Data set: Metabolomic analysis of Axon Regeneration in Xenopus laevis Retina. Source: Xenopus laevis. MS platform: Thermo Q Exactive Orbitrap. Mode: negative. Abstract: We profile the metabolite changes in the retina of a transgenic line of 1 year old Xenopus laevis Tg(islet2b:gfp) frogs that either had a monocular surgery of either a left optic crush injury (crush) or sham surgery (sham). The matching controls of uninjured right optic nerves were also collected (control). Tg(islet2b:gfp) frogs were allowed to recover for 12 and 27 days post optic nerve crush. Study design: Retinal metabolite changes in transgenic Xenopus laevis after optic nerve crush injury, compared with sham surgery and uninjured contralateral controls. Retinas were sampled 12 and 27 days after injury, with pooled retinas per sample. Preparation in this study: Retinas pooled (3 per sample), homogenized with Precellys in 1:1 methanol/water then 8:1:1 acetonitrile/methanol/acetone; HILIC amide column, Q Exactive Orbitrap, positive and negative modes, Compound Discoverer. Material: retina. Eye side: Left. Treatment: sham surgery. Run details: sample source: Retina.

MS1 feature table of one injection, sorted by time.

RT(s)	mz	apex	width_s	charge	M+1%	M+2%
207	221.8522	1.3e4	8	-	-	-
207	316.9482	1.3e4	7	-	-	-
207	185.8651	1.3e4	8	-	-	-
207	105.0182	1.3e4	4	-	-	-
207	182.8961	1.2e4	8	-	-	-
207	164.0040	9.3e3	10	-	-	-
207	264.9347	7.9e3	7	-	-	-
207	136.9089	7.5e3	8	-	-	-
207	225.8971	7.4e3	5	-	-	-
207	126.8800	7.1e3	8	-	-	-
207	118.0135	7.0e3	6	-	-	-
207	215.8682	6.0e3	20	-	-	-
207	249.9420	6.0e3	6	-	-	-
207	258.9161	5.5e3	8	-	-	-
207	217.8654	5.4e3	6	-	-	-
207	134.8677	5.0e3	5	-	-	-
207	163.8462	4.6e3	8	-	-	-
207	94.9239	4.2e3	9	-	-	-
207	107.9846	4.1e3	9	-	-	-
207	89.0232	3.8e3	6	-	-	-
207	211.8306	3.7e3	8	-	-	-
207	87.7154	3.6e3	6	-	-	-
207	275.8800	3.5e3	12	-	-	-
207	156.8727	2.8e3	5	-	-	-
207	227.8942	2.3e3	8	-	-	-
212	107.9927	1.6e4	5	-	-	-
214	128.9586	4.8e4	3	-	-	-
214	158.8459	4.6e4	7	-	-	-
214	248.9606	4.0e4	4	-	-	-
214	180.8990	3.7e4	13	-	-	-
214	421.2271	3.3e4	8	-	-	-
214	189.9310	2.6e4	6	-	-	-
214	166.8324	2.4e4	8	-	-	-
214	172.8672	2.3e4	13	-	-	-
214	316.9481	2.2e4	4	-	-	-
214	142.8957	2.1e4	8	-	-	-
214	159.8686	1.9e4	5	-	-	-
214	139.0010	1.7e4	7	-	-	-
214	135.9700	1.7e4	10	-	-	-
214	173.0844	1.6e4	10	-	-	-
214	221.8521	1.5e4	9	-	-	-
214	191.8546	1.5e4	7	-	-	-
214	129.9748	1.4e4	4	-	-	-
214	146.9377	1.4e4	4	-	-	-
214	235.9260	1.4e4	4	-	-	-
214	182.8961	1.2e4	8	-	-	-
214	384.9358	1.1e4	5	-	-	-
214	185.8651	1.1e4	8	-	-	-
214	214.8796	1.1e4	13	-	-	-
214	332.9223	1.0e4	6	-	-	-
214	264.9346	9.6e3	4	-	-	-
214	196.9465	9.0e3	5	-	-	-
214	156.0558	7.5e3	6	-	-	-
214	170.9435	7.4e3	5	-	-	-
214	157.8622	7.4e3	4	-	-	-
214	159.8779	7.1e3	9	-	-	-
214	204.9436	6.9e3	4	-	-	-
214	118.9297	6.7e3	10	-	-	-
214	132.8638	6.6e3	4	-	-	-
214	223.8492	6.5e3	5	-	-	-
214	188.8609	6.1e3	7	-	-	-
214	238.9316	6.0e3	7	-	-	-
214	150.9407	5.8e3	6	-	-	-
214	265.8512	5.4e3	9	-	-	-
214	163.8462	5.4e3	7	-	-	-
214	159.8592	5.3e3	4	-	-	-
214	146.9650	4.7e3	7	-	-	-
214	145.9408	4.7e3	5	-	-	-
214	224.8266	4.5e3	4	-	-	-
214	161.8750	3.9e3	13	-	-	-
214	238.8583	3.8e3	9	-	-	-
214	257.9190	3.6e3	8	-	-	-
214	253.8269	3.3e3	18	-	-	-
214	178.9037	3.2e3	7	-	-	-
214	204.7911	3.1e3	16	-	-	-
214	206.8398	2.7e3	31	-	-	-
214	267.8482	2.6e3	9	-	-	-
214	297.1533	2.5e3	5	-	-	-
214	116.9274	2.5e3	14	-	-	-
214	181.8373	2.4e3	12	-	-	-
216	93.0067	1.6e4	7	-	-	-
216	107.9927	1.5e4	7	-	-	-
216	197.8027	1.3e4	22	-	-	-
217	199.7995	5.5e3	16	-	-	-
217	92.9268	4.3e3	17	-	-	-
217	143.8642	2.9e3	14	-	-	-
217	192.0509	2.7e3	32	-	-	-
220	105.9592	1.3e4	9	-	-	-
220	112.9872	3.1e3	14	-	-	-
220	160.8684	2.7e3	24	-	-	-
221	194.9881	1.9e4	4	-	-	-
221	159.8686	1.7e4	9	-	-	-
221	173.0844	1.7e4	10	-	-	-
221	197.8126	1.3e4	6	-	-	-
221	197.8026	1.3e4	25	-	-	-
221	469.7127	8.8e3	13	-	-	-
221	195.8152	8.8e3	16	-	-	-
221	164.0040	7.7e3	14	-	-	-
221	112.9866	6.9e3	25	-	-	-
221	300.0971	6.3e3	21	1	18	-
221	445.6756	6.1e3	15	-	-	-
221	197.8143	5.7e3	10	-	-	-
221	254.0122	2.9e3	36	-	-	-
221	228.7986	2.5e3	4	-	-	-
222	167.8359	1.2e4	28	-	-	-
222	160.8381	6.0e3	16	-	-	-
223	177.8648	1.5e4	42	-	-	-
223	158.8700	6.3e3	37	-	-	-
223	181.8602	3.4e3	16	-	-	-
223	189.8915	2.5e3	8	-	-	-
224	144.9909	2.0e4	9	-	-	-
224	131.0353	3.1e3	27	-	-	-
224	213.8025	2.6e3	37	-	-	-
225	196.8109	4.1e4	26	-	-	-
225	93.0067	3.3e4	4	-	-	-
225	180.9724	3.2e4	4	-	-	-
225	107.9927	2.7e4	6	-	-	-
225	157.8703	2.7e4	20	-	-	-
225	161.8416	2.5e4	17	-	-	-
225	186.1031	2.4e4	6	-	-	-
225	194.9881	1.9e4	20	-	-	-
225	219.8550	1.9e4	4	-	-	-
225	221.8521	1.7e4	4	-	-	-
225	142.8957	1.7e4	7	-	-	-
225	135.9700	1.5e4	6	-	-	-
225	92.9268	1.1e4	5	-	-	-
225	195.8057	1.1e4	13	-	-	-
225	94.9238	6.9e3	6	-	-	-
225	104.9527	6.8e3	7	-	-	-
225	130.9556	6.7e3	4	-	-	-
225	172.0834	6.5e3	12	-	-	-
225	88.0027	5.9e3	5	-	-	-
225	165.8358	5.7e3	4	-	-	-
225	135.0037	5.6e3	5	-	-	-
225	179.8632	4.1e3	21	-	-	-
225	306.9668	3.4e3	13	-	-	-
225	98.9478	2.8e3	6	-	-	-
225	87.7124	2.6e3	47	-	-	-
226	87.7112	3.1e3	7	-	-	-
229	68.9944	1.9e4	16	-	-	-
230	159.8685	9.7e3	6	-	-	-
231	128.9585	2.2e4	7	-	-	-
231	142.8957	1.5e4	9	-	-	-
231	93.0067	1.4e4	7	-	-	-
231	177.8648	1.0e4	21	-	-	-
231	224.8032	7.1e3	4	-	-	-
231	156.0558	3.1e3	5	-	-	-
231	452.9230	2.9e3	5	-	-	-
232	87.7134	2.5e3	7	-	-	-
233	190.9279	3.3e4	4	-	-	-
233	180.8990	2.1e4	7	-	-	-
233	180.9724	1.9e4	6	-	-	-
233	248.9605	1.5e4	5	-	-	-
233	437.6876	9.5e3	4	-	-	-
233	146.9377	7.7e3	4	-	-	-
233	316.9481	7.7e3	5	-	-	-
233	129.9748	3.7e3	5	-	-	-
233	118.9297	3.5e3	5	-	-	-
233	789.4189	2.5e3	13	-	-	-
234	112.9869	4.8e3	6	-	-	-
234	192.9283	4.1e3	7	-	-	-
234	87.7150	2.5e3	6	-	-	-
236	169.8344	2.6e3	17	-	-	-
238	190.9279	4.9e4	4	-	-	-
238	257.8193	4.2e4	3	-	-	-
238	170.8701	4.0e4	4	-	-	-
238	180.9724	3.8e4	3	-	-	-
238	255.8222	3.6e4	4	-	-	-
238	93.0067	2.6e4	4	-	-	-
238	107.9927	2.4e4	7	-	-	-
238	172.8671	2.2e4	5	-	-	-
238	248.9605	2.1e4	4	-	-	-
238	221.8521	1.7e4	3	-	-	-
238	179.9021	1.5e4	5	-	-	-
238	169.8732	1.5e4	5	-	-	-
238	92.9268	1.4e4	7	-	-	-
238	259.8163	1.4e4	4	-	-	-
238	186.1030	1.3e4	15	-	-	-
238	135.9700	1.2e4	13	-	-	-
238	155.9697	1.2e4	4	-	-	-
238	142.8957	1.1e4	18	-	-	-
238	316.9480	1.0e4	3	-	-	-
238	185.8651	9.6e3	4	-	-	-
238	137.0081	9.6e3	5	-	-	-
238	158.9778	9.2e3	5	-	-	-
238	182.8960	8.6e3	4	-	-	-
238	129.9747	8.1e3	4	-	-	-
238	196.9465	7.3e3	3	-	-	-
238	118.9297	6.6e3	4	-	-	-
238	467.7156	6.0e3	4	-	-	-
238	223.8492	6.0e3	5	-	-	-
238	181.8992	5.7e3	9	-	-	-
238	231.9315	5.7e3	4	-	-	-
238	192.9283	5.5e3	4	-	-	-
238	130.9556	5.5e3	4	-	-	-
238	203.8439	4.9e3	10	-	-	-
238	384.9356	4.8e3	4	-	-	-
238	204.9436	4.8e3	14	-	-	-
238	258.9160	4.5e3	6	-	-	-
238	119.9459	4.2e3	9	-	-	-
